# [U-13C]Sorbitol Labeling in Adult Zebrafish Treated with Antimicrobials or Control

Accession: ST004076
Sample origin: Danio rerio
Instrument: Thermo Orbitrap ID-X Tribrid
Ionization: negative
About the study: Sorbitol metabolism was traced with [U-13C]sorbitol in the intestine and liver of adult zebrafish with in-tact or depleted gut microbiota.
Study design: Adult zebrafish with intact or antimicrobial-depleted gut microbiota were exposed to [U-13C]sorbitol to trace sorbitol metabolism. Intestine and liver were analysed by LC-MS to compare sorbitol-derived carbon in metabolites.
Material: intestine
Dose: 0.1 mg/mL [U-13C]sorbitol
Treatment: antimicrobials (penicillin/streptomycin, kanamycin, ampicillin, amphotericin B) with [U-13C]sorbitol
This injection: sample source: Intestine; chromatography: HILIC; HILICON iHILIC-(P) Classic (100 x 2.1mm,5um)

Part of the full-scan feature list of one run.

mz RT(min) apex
390.196 1.48 1.7e5
199.134 1.48 1.6e5
404.211 1.48 1.1e5
488.269 1.48 9.2e4
461.751 1.48 4.8e4
309.030 1.48 3.1e4
310.022 1.48 2.9e4
390.159 1.48 2.8e4
356.154 1.48 2.5e4
387.168 1.48 1.9e4
436.237 1.49 1.1e5
582.377 1.49 1.1e5
527.268 1.49 1.1e5
437.268 1.49 8.2e4
332.117 1.49 5.2e4
328.099 1.49 4.0e4
580.362 1.50 1.1e5
351.217 1.50 5.6e4
290.144 1.50 4.9e4
434.222 1.50 4.4e4
466.294 1.50 1.1e5
459.225 1.50 7.6e4
362.128 1.50 7.0e4
120.038 1.50 6.7e4
508.341 1.50 6.3e4
262.075 1.50 5.9e4
428.211 1.50 5.3e4
129.092 1.50 5.1e4
435.252 1.50 4.8e4
376.179 1.50 4.6e4
173.422 1.51 1.7e5
245.049 1.51 1.6e5
386.164 1.51 1.1e5
473.257 1.51 9.3e4
241.144 1.51 8.0e4
515.268 1.51 7.9e4
316.122 1.51 7.2e4
173.118 1.51 6.7e4
404.175 1.51 6.4e4
332.153 1.51 6.1e4
